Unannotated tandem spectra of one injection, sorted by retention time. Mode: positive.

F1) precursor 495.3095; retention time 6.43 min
1) 495.3093/100
2) 411.2523/11
3) 327.1964/5
4) 165.0965/4
5) 412.2589/3
6) 355.1899/3
7) 184.0787/3
8) 477.2997/2
9) 328.2004/1
10) 179.0752/1

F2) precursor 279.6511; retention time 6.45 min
1) 184.0777/100
2) 104.1130/48
3) 125.0053/32
4) 216.9830/30
5) 198.9730/25
6) 112.9972/23
7) 154.9474/22
8) 131.0081/20
9) 180.9615/20
10) 136.9362/20

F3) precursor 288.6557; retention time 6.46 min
1) 233.0847/100
2) 104.1136/16
3) 234.0890/15
4) 184.0779/12
5) 214.9454/9
6) 81.0778/8
7) 256.0112/8
8) 131.0066/7
9) 270.9710/6
10) 86.1015/6

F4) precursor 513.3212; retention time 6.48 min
1) 513.3203/100
2) 511.3048/79
3) 493.2951/4
4) 449.2601/3
5) 369.2048/3
6) 467.2736/2
7) 124.0446/2
8) 510.2918/2
9) 494.2976/2
10) 431.2465/2

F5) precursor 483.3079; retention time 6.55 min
1) 483.3098/100
2) 308.2962/48
3) 481.2951/24
4) 446.2871/19
5) 309.2999/17
6) 446.7878/6
7) 184.0780/5
8) 463.2915/5
9) 135.1219/4
10) 131.0770/4

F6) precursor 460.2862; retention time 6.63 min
1) 151.0808/100
2) 460.2831/54
3) 191.1124/31
4) 205.1271/16
5) 133.1064/15
6) 109.1079/12
7) 135.1206/11
8) 161.1371/10
9) 165.0994/10
10) 189.1353/8

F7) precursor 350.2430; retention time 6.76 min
1) 335.1917/100
2) 193.1209/68
3) 332.2353/60
4) 123.0496/60
5) 184.1180/55
6) 95.0911/48
7) 109.1070/42
8) 177.1100/41
9) 302.2255/40
10) 98.9818/40

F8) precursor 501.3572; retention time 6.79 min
1) 501.3579/100
2) 499.3774/11
3) 350.2437/3
4) 131.0767/2
5) 353.2025/2
6) 325.2249/1
7) 332.2351/1
8) 337.2744/1
9) 350.7447/1
10) 184.0757/1

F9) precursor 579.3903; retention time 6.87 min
1) 367.3384/100
2) 385.3503/65
3) 141.0238/47
4) 577.3616/36
5) 368.3425/33
6) 386.3530/21
7) 241.1998/20
8) 577.8586/20
9) 255.2145/18
10) 259.2098/16

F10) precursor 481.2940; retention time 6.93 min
1) 165.0958/100
2) 184.0783/82
3) 317.2478/74
4) 481.2927/67
5) 104.1127/59
6) 187.0421/32
7) 425.3437/25
8) 125.0050/21
9) 205.1256/21
10) 240.1024/21

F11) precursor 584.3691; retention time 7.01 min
1) 584.3676/100
2) 548.3580/27
3) 548.8585/19
4) 131.0758/9
5) 549.3635/6
6) 141.0233/4
7) 135.1228/4
8) 103.0823/3
9) 581.4448/3
10) 581.3813/3

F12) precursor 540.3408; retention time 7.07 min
1) 540.3405/100
2) 504.3296/10
3) 504.8293/6
4) 505.3299/3
5) 117.0994/3
6) 537.3377/2
7) 538.3402/2
8) 361.1857/2
9) 477.2726/2
10) 511.3299/2

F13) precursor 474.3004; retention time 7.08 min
1) 474.3008/100
2) 165.0962/42
3) 438.2917/33
4) 438.7882/19
5) 166.1005/6
6) 135.1216/6
7) 131.0752/6
8) 145.1068/6
9) 95.0928/5
10) 139.0294/5

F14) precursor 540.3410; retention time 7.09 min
1) 540.3408/100
2) 504.3290/8
3) 504.8357/3
4) 175.1388/2
5) 117.0975/2
6) 363.1959/2
7) 521.3015/2
8) 535.3176/1
9) 537.3143/1
10) 536.3119/1

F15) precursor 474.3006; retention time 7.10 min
1) 474.3010/100
2) 438.2902/38
3) 165.0961/32
4) 438.7893/19
5) 95.0923/8
6) 231.1423/7
7) 131.0770/6
8) 439.2879/6
9) 191.1096/5
10) 109.1078/5

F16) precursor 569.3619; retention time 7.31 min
1) 569.3606/100
2) 533.3471/5
3) 540.3557/3
4) 142.9445/3
5) 533.8557/2
6) 165.0953/2
7) 131.0751/2
8) 103.0461/2
9) 540.8556/1
10) 117.0967/1

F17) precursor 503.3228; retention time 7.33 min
1) 503.3227/100
2) 467.3115/39
3) 467.8123/25
4) 501.3540/18
5) 468.3199/11
6) 131.0775/6
7) 201.1004/5
8) 500.3410/4
9) 121.1071/3
10) 181.0835/3

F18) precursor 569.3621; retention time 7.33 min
1) 569.3624/100
2) 533.3562/4
3) 533.8522/3
4) 540.3559/3
5) 419.2275/3
6) 175.1399/3
7) 540.8612/3
8) 165.0970/3
9) 361.1909/2
10) 117.0972/2

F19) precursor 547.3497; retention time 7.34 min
1) 547.3491/100
2) 487.2835/3
3) 545.3518/3
4) 117.0971/2
5) 511.3385/2
6) 184.0763/2
7) 375.1984/2
8) 518.3545/2
9) 511.8418/2
10) 519.3476/2

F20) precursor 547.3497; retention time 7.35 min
1) 547.3494/100
2) 184.0784/4
3) 487.2813/3
4) 518.3492/3
5) 511.3363/3
6) 523.3334/2
7) 236.0826/2
8) 491.2881/2
9) 375.1986/2
10) 104.1132/2

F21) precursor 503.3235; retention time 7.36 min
1) 503.3237/100
2) 467.3135/47
3) 501.3556/34
4) 467.8137/26
5) 468.3124/8
6) 131.0771/6
7) 500.3407/6
8) 122.0334/5
9) 201.0998/4
10) 475.3154/3

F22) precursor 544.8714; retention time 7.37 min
1) 487.2828/100
2) 511.3404/66
3) 523.3303/57
4) 117.0981/51
5) 518.3494/39
6) 505.3251/38
7) 543.3595/32
8) 542.2987/27
9) 447.2917/23
10) 233.1779/22

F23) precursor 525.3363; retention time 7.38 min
1) 525.3351/100
2) 184.0785/66
3) 104.1141/17
4) 86.1044/7
5) 341.3086/6
6) 489.3236/6
7) 496.3310/5
8) 125.0054/4
9) 506.3640/4
10) 185.0821/3

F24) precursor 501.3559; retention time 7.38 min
1) 501.3564/100
2) 467.3107/13
3) 499.3379/11
4) 467.8185/8
5) 499.3745/6
6) 498.3254/4
7) 131.0756/3
8) 468.3136/3
9) 230.1219/1
10) 231.2189/1

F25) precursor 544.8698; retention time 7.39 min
1) 487.2820/100
2) 523.3303/97
3) 511.3373/91
4) 117.0977/63
5) 519.3383/53
6) 175.1408/49
7) 518.3510/45
8) 511.8326/42
9) 543.3269/41
10) 104.1128/39

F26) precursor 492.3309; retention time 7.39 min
1) 131.0753/100
2) 165.0970/98
3) 93.0752/47
4) 489.3271/46
5) 155.0190/45
6) 490.3401/44
7) 95.0931/44

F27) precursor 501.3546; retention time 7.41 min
1) 501.3556/100
2) 499.3360/7
3) 467.3109/5
4) 499.3776/4
5) 467.8095/3
6) 468.3173/2
7) 498.3372/2
8) 201.1029/1
9) 291.2219/1
10) 117.0971/1

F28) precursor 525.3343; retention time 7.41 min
1) 525.3345/100
2) 184.0775/48
3) 104.1131/11
4) 341.3066/4
5) 496.3331/3
6) 185.0808/3
7) 506.3572/3
8) 142.9429/3
9) 125.0061/3
10) 447.2589/3

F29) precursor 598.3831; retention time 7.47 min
1) 598.3813/100
2) 562.3727/19
3) 562.8719/11
4) 131.0771/9
5) 563.3765/4
6) 117.0992/3
7) 462.2766/2
8) 563.8748/2
9) 261.2285/2
10) 103.0854/2

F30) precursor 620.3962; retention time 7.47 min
1) 620.3961/100
2) 584.3854/14
3) 131.0761/9
4) 584.8866/7
5) 585.3921/6
6) 353.2023/4
7) 617.4004/4
8) 165.0955/3
9) 371.2149/3
10) 327.1856/2

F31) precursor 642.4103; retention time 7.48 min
1) 642.4094/100
2) 469.3685/33
3) 165.0964/21
4) 470.3701/10
5) 131.0761/6
6) 606.3965/4
7) 613.4106/4
8) 606.9002/4
9) 607.4035/3
10) 117.0974/2

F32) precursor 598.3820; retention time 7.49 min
1) 598.3821/100
2) 562.3741/9
3) 562.8760/7
4) 131.0776/5
5) 563.3739/4
6) 117.0963/3
7) 230.1216/2
8) 569.3774/2
9) 569.8795/2
10) 175.1381/2

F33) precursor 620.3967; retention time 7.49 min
1) 620.3948/100
2) 584.3810/6
3) 131.0761/4
4) 617.4392/3
5) 165.0961/3
6) 591.3909/3
7) 617.3923/3
8) 117.0962/2
9) 313.1995/2
10) 371.2204/2

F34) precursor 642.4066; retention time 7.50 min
1) 642.4074/100
2) 469.3660/18
3) 165.0960/14
4) 117.0969/6
5) 470.3700/6
6) 606.3972/5
7) 175.1361/3
8) 606.8995/3
9) 131.0755/3
10) 115.0810/2

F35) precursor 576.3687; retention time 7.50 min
1) 576.3688/100
2) 540.8632/8
3) 540.3588/8
4) 131.0756/5
5) 541.3627/3
6) 117.0961/2
7) 573.3464/2
8) 175.1361/2
9) 547.3677/2
10) 547.8839/1

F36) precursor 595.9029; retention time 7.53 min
1) 117.0978/100
2) 569.3798/98
3) 562.3710/89
4) 103.0457/86
5) 361.1859/85
6) 175.1385/81
7) 562.8746/59
8) 233.1817/58
9) 131.0755/54
10) 535.3005/50

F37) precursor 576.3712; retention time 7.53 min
1) 576.3686/100
2) 540.3590/4
3) 547.3635/3
4) 117.0963/3
5) 540.8587/2
6) 375.2010/2
7) 131.0762/1
8) 87.0486/1
9) 573.3479/1
10) 175.1380/1

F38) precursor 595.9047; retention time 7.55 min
1) 569.3784/100
2) 103.0453/74
3) 117.0969/58
4) 593.3586/54
5) 562.3766/45
6) 562.8702/45
7) 331.2105/40
8) 303.1424/39
9) 99.0869/36
10) 569.8817/36

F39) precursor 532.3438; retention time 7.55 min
1) 532.3418/100
2) 496.3314/38
3) 496.8360/24
4) 497.3341/9
5) 131.0764/6
6) 117.0974/4
7) 497.8327/3
8) 259.1444/2
9) 223.1329/2
10) 230.1282/2

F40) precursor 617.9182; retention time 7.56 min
1) 117.0975/100
2) 614.4073/73
3) 584.3814/63
4) 614.9146/60
5) 175.1396/56
6) 615.4149/46
7) 591.8914/45
8) 131.0747/42
9) 616.3412/38
10) 103.0457/38

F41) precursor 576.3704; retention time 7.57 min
1) 576.3693/100
2) 375.2025/3
3) 547.3670/3
4) 117.0966/3
5) 131.0762/2
6) 433.2428/2
7) 547.8726/2
8) 540.3584/2
9) 175.1378/1
10) 549.3212/1

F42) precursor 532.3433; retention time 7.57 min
1) 532.3425/100
2) 496.3320/44
3) 496.8328/25
4) 497.3327/7
5) 131.0762/6
6) 505.3371/3
7) 181.0902/2
8) 403.2366/2
9) 331.2210/2
10) 345.1884/2

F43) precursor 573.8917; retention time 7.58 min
1) 547.3628/100
2) 117.0976/90
3) 103.0464/81
4) 175.1401/66
5) 491.2892/51
6) 375.2077/49
7) 540.8594/48
8) 547.8703/46
9) 433.2444/43
10) 540.3497/37

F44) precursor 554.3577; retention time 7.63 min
1) 554.3564/100
2) 525.3561/5
3) 525.8588/3
4) 518.3365/2
5) 313.2783/2
6) 117.0963/2
7) 175.1404/2
8) 389.2124/2
9) 447.2601/2
10) 145.0952/1

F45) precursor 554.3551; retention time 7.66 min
1) 554.3557/100
2) 525.3491/5
3) 505.3028/3
4) 525.8586/3
5) 447.2625/3
6) 117.0977/2
7) 389.2178/2
8) 145.0935/2
9) 331.2142/1
10) 313.2784/1

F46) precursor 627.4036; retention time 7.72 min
1) 627.4023/100
2) 591.8921/4
3) 591.3929/4
4) 175.1379/3
5) 117.0973/3
6) 131.0763/2
7) 313.2045/2
8) 598.3978/2
9) 99.0895/2
10) 592.4019/1

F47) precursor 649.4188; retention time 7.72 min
1) 649.4166/100
2) 117.0973/3
3) 175.1367/3
4) 233.1802/2
5) 647.4476/2
6) 620.4124/2
7) 405.2166/2
8) 389.2538/2
9) 103.0467/2
10) 463.2544/2

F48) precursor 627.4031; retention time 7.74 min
1) 627.4024/100
2) 117.0965/3
3) 591.3903/2
4) 233.1779/2
5) 535.3105/2
6) 598.9022/2
7) 175.1383/1
8) 419.2228/1
9) 313.2011/1
10) 103.0449/1

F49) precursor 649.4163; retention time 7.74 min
1) 649.4161/100
2) 117.0962/4
3) 175.1390/2
4) 405.2156/2
5) 613.4106/2
6) 620.9140/2
7) 347.1710/2
8) 647.4385/2
9) 521.2941/2
10) 103.0458/2

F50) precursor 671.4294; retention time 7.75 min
1) 671.4291/100
2) 175.1374/6
3) 117.0980/5
4) 348.2916/3
5) 507.2792/3
6) 669.4021/2
7) 642.4128/2
8) 635.9036/2
9) 642.9254/2
10) 447.2950/2

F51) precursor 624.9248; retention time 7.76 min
1) 622.0295/100
2) 117.0968/68
3) 175.1371/42
4) 598.3999/41
5) 535.3102/37
6) 621.4146/37
7) 233.1795/34
8) 103.0457/34
9) 331.2160/30
10) 593.3437/28

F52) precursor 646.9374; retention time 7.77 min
1) 643.4330/100
2) 643.9296/86
3) 117.0971/83
4) 471.3784/52
5) 472.3835/47
6) 521.2914/44
7) 645.4047/40
8) 175.1378/37
9) 620.4130/30
10) 405.2094/29

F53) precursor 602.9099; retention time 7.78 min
1) 117.0970/100
2) 491.2860/75
3) 165.0966/68
4) 175.1374/49
5) 103.0458/44
6) 375.2009/44
7) 233.1804/43
8) 576.8825/39
9) 599.3948/38
10) 549.3268/33

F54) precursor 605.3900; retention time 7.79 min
1) 605.3903/100
2) 165.0971/8
3) 117.0968/3
4) 175.1378/2
5) 576.3851/2
6) 433.2429/2
7) 233.1780/2
8) 491.2838/2
9) 157.1083/2
10) 389.2548/1

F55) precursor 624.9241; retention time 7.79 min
1) 622.0303/100
2) 621.4146/46
3) 598.3973/40
4) 175.1383/36
5) 117.0951/33
6) 361.1889/29
7) 477.2728/28
8) 103.0451/26
9) 621.9239/26
10) 419.2321/25

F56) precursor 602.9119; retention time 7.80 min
1) 165.0965/100
2) 375.2036/67
3) 576.3895/64
4) 175.1393/61
5) 491.2846/52
6) 576.8910/52
7) 157.1236/51
8) 599.4030/47
9) 117.0968/43
10) 103.0441/43

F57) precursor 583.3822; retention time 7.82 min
1) 583.3764/100
2) 554.8705/4
3) 554.3725/3
4) 339.2950/3
5) 505.2917/3
6) 547.8700/3
7) 175.1419/3
8) 117.0972/2
9) 157.1258/2
10) 87.0506/2

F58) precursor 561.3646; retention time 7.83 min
1) 561.3637/100
2) 525.3556/30
3) 525.8545/23
4) 558.3579/19
5) 558.0281/11
6) 559.3819/8
7) 558.6934/7
8) 526.3577/7
9) 131.0772/5
10) 559.0259/5

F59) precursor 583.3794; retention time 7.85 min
1) 583.3770/100
2) 554.3779/6
3) 117.0979/3
4) 447.2657/3
5) 175.1397/2
6) 555.3759/2
7) 389.2288/2
8) 554.8821/2
9) 331.1782/2
10) 145.0914/2

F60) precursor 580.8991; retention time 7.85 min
1) 117.0980/100
2) 554.8734/91
3) 117.0605/89
4) 447.2564/79
5) 554.3610/78
6) 563.3414/78
7) 389.2147/77
8) 175.1406/74
9) 577.3935/60
10) 339.2894/54

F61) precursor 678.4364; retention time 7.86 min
1) 678.4380/100
2) 131.0764/18
3) 642.4227/16
4) 117.0977/11
5) 642.9296/8
6) 676.4171/5
7) 675.4656/5
8) 643.4191/4
9) 675.4165/3

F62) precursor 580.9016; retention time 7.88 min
1) 554.3749/100
2) 554.8793/77
3) 175.1357/73
4) 577.4002/59
5) 389.2191/55
6) 145.0928/54
7) 117.0984/53
8) 447.2664/46
9) 331.1786/43
10) 117.0621/38

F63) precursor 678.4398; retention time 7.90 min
1) 678.4377/100
2) 175.1395/6
3) 676.4224/3
4) 649.4373/3
5) 117.0971/3
6) 157.1265/3
7) 447.2928/3
8) 642.4233/2
9) 99.0877/2
10) 165.0897/2

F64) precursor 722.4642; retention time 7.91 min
1) 722.4645/100
2) 175.1377/5
3) 117.0961/5
4) 131.0750/2
5) 667.3836/2
6) 435.2202/2
7) 233.1798/2
8) 313.1991/2
9) 693.4636/2
10) 609.3417/2

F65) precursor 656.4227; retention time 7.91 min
1) 656.4246/100
2) 117.0968/5
3) 175.1392/4
4) 131.0760/3
5) 477.2738/3
6) 627.4235/3
7) 620.4093/3
8) 233.1794/3
9) 620.9116/2
10) 89.0677/2

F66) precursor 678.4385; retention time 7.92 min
1) 678.4380/100
2) 117.0965/6
3) 175.1380/5
4) 233.1813/3
5) 103.0461/2
6) 642.4280/2
7) 99.0886/2
8) 463.2499/2
9) 405.2182/2
10) 371.2373/1

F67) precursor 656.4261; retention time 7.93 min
1) 656.4243/100
2) 117.0964/5
3) 175.1374/4
4) 627.4210/2
5) 593.3532/2
6) 620.4095/2
7) 477.2682/2
8) 620.9067/2
9) 103.0463/2
10) 419.2304/2

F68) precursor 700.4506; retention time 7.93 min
1) 700.4520/100
2) 117.0968/5
3) 175.1368/5
4) 449.2407/3
5) 389.2543/3
6) 186.1305/2
7) 233.1793/2
8) 99.0872/2
9) 391.1934/2
10) 671.4533/2

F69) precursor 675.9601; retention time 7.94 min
1) 117.0969/100
2) 672.4478/64
3) 175.1380/59
4) 672.9458/50
5) 521.2975/38
6) 637.3774/34
7) 649.9391/32
8) 157.1263/30
9) 233.1769/30
10) 405.2148/25

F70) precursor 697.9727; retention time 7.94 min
1) 694.4659/100
2) 694.9632/61
3) 117.0981/39
4) 175.1383/36
5) 695.4713/25
6) 389.2549/18
7) 371.2422/17
8) 233.1768/16
9) 693.9709/14
10) 137.1138/12

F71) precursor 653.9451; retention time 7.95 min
1) 117.0971/100
2) 175.1368/44
3) 233.1768/39
4) 419.2297/35
5) 361.1847/33
6) 477.2742/32
7) 650.4297/29
8) 389.2544/28
9) 627.4244/28
10) 650.9365/27

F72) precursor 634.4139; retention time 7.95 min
1) 634.4119/100
2) 117.0970/5
3) 175.1393/4
4) 598.4032/2
5) 313.2021/2
6) 605.4117/2
7) 337.2375/2
8) 631.4067/2
9) 103.0454/2
10) 491.2786/2

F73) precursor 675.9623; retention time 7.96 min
1) 672.4481/100
2) 117.0970/62
3) 672.9536/43
4) 175.1392/35
5) 637.3788/25
6) 649.4304/25
7) 579.3350/24
8) 389.2541/22
9) 649.9369/21
10) 186.1291/19

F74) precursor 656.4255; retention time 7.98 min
1) 656.4249/100
2) 117.0975/3
3) 593.3544/3
4) 175.1390/3
5) 627.4236/2
6) 651.3899/2
7) 535.3107/2
8) 419.2309/2
9) 313.2024/2
10) 103.0447/2

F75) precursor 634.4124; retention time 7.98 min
1) 634.4109/100
2) 175.1383/4
3) 117.0955/3
4) 375.2042/2
5) 433.2440/2
6) 103.0467/2
7) 233.1820/2
8) 389.2588/2
9) 605.4100/2
10) 607.3699/2

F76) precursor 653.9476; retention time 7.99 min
1) 117.0971/100
2) 650.4398/98
3) 419.2273/56
4) 175.1394/55
5) 650.9413/52
6) 627.4262/52
7) 651.4026/47
8) 233.1788/42
9) 361.1866/40
10) 593.3528/37

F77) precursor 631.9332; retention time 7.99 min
1) 117.0968/100
2) 605.4124/77
3) 175.1401/65
4) 433.2445/58
5) 375.1988/48
6) 233.1783/44
7) 628.4116/40
8) 103.0443/35
9) 549.3326/32
10) 99.0882/31

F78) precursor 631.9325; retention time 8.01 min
1) 175.1376/100
2) 117.0974/78
3) 605.4039/74
4) 103.0452/74
5) 375.1978/72
6) 628.4235/71
7) 433.2465/70
8) 607.3733/59
9) 605.9070/58
10) 157.1294/48

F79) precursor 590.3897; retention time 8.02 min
1) 590.3854/100
2) 554.3699/16
3) 554.8802/15
4) 555.3747/12
5) 411.3635/6
6) 131.0719/6
7) 117.0985/5
8) 588.4306/4
9) 447.2982/4
10) 505.3358/3

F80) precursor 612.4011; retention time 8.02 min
1) 612.3958/100
2) 175.1393/4
3) 279.2314/4
4) 583.8992/4
5) 117.0986/3
6) 576.3855/3
7) 583.4016/3
8) 131.0757/3
9) 157.1293/2
10) 115.0814/2

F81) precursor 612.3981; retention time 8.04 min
1) 612.3976/100
2) 583.3950/6
3) 117.0960/2
4) 87.0507/2
5) 279.2377/2
6) 583.9009/2
7) 389.2533/2
8) 505.2994/2
9) 175.1359/1
10) 117.0597/1

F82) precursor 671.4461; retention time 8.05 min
1) 671.4433/100
2) 634.4102/19
3) 103.0458/10
4) 131.0756/9
5) 634.9120/9
6) 233.1796/8
7) 668.4246/7
8) 117.0969/6
9) 669.4304/6
10) 157.1083/5

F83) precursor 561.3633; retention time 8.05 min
1) 561.3622/100
2) 559.3819/84
3) 525.3566/29
4) 525.8555/24
5) 389.2590/10
6) 526.3546/9
7) 505.3527/7
8) 539.3040/6
9) 313.1982/5
10) 175.1359/5

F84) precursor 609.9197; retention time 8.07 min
1) 117.0974/100
2) 583.3957/67
3) 607.4153/49
4) 447.2577/48
5) 331.2091/44
6) 583.8951/40
7) 326.2175/37
8) 606.4229/34
9) 389.2227/33
10) 505.2994/32

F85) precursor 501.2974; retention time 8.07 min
1) 499.3421/100
2) 501.3012/39
3) 498.3288/3
4) 481.3268/2

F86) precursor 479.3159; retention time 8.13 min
1) 479.3179/100
2) 165.0965/30
3) 477.2979/24
4) 191.1122/10
5) 135.1234/9
6) 205.1261/9
7) 177.0942/8
8) 203.1120/8
9) 197.0843/7
10) 147.1225/6

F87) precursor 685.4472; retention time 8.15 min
1) 685.4464/100
2) 117.0974/6
3) 175.1388/6
4) 651.3948/3
5) 593.3505/2
6) 157.1086/2
7) 419.2292/2
8) 99.0863/2
9) 233.1789/2
10) 313.1998/2

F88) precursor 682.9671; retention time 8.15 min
1) 117.0978/100
2) 175.1385/93
3) 679.4554/62
4) 99.0876/51
5) 103.0461/49
6) 651.3949/44
7) 233.1802/43
8) 186.1305/39
9) 419.2231/37
10) 389.2558/36

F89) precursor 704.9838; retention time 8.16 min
1) 701.4677/100
2) 175.1390/93
3) 117.0977/90
4) 701.9790/54
5) 695.4195/47
6) 233.1797/37
7) 99.0862/36
8) 521.2980/34
9) 637.3821/31
10) 389.2537/29

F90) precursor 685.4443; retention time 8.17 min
1) 685.4461/100
2) 117.0972/6
3) 175.1372/4
4) 477.2742/4
5) 186.1287/3
6) 651.3959/3
7) 593.3490/3
8) 361.1834/3
9) 535.3066/2
10) 233.1794/2

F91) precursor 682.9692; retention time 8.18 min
1) 679.4579/100
2) 117.0973/98
3) 175.1396/89
4) 535.3173/53
5) 361.1850/47
6) 419.2234/43
7) 679.9644/43
8) 651.3939/42
9) 233.1787/42
10) 157.1075/39

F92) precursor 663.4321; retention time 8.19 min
1) 663.4324/100
2) 117.0974/5
3) 175.1384/3
4) 389.2539/3
5) 233.1774/2
6) 433.2407/2
7) 607.3691/2
8) 375.2031/2
9) 491.2802/2
10) 634.4403/2

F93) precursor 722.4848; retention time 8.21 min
1) 722.4811/100
2) 117.0966/8
3) 175.1396/7
4) 115.0822/6
5) 337.2104/5
6) 131.0763/5
7) 719.4595/5
8) 233.1775/5
9) 389.2511/5
10) 377.2187/4

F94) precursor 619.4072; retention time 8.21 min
1) 619.4056/100
2) 583.3920/32
3) 583.8964/29
4) 131.0751/15
5) 584.3955/13
6) 584.9021/12
7) 117.0969/11
8) 617.3934/8
9) 617.4366/7
10) 337.2383/6

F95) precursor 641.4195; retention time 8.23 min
1) 641.4189/100
2) 175.1385/5
3) 117.0966/5
4) 612.4131/4
5) 131.0750/3
6) 621.3873/3
7) 581.3834/3
8) 612.9150/2
9) 389.2185/2
10) 233.1778/2

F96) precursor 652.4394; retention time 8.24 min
1) 117.0966/100
2) 649.4053/86
3) 549.3299/54
4) 650.4225/48
5) 433.2453/44
6) 649.9238/42
7) 175.1380/41
8) 648.9119/41
9) 491.2829/38
10) 649.4771/36

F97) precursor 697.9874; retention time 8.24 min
1) 175.1369/100
2) 696.4335/91
3) 117.0977/81
4) 131.0745/53
5) 103.0462/47
6) 565.3498/46
7) 663.4208/45
8) 99.0861/42
9) 331.2088/34
10) 157.1293/33

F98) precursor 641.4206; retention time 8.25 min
1) 641.4174/100
2) 117.0974/6
3) 612.4207/5
4) 175.1393/4
5) 612.9247/3
6) 447.2578/3
7) 389.2157/3
8) 621.3824/2
9) 389.2477/2
10) 563.3415/2

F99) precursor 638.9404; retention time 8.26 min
1) 612.4199/100
2) 175.1380/74
3) 635.4267/56
4) 389.2499/54
5) 117.0965/54
6) 447.2512/54
7) 612.9246/51
8) 447.2950/49
9) 331.1818/42
10) 621.3812/40

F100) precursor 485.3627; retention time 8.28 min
1) 485.3624/100
2) 483.3825/11

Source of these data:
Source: Mus musculus
Instrument: impact
Preparation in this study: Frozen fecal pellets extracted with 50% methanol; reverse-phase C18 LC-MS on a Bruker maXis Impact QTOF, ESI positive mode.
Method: LC-MS C18 positive ESI, maXis Impact
Extract: 50% methanol
Time: day 3 post-infection
Treatment: Trypanosoma cruzi infection (CL+Luc)
Health: Chagas disease (infected)
Infection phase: post
Material: feces
Latitude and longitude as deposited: 32.84 N, 117.26 W
MassIVE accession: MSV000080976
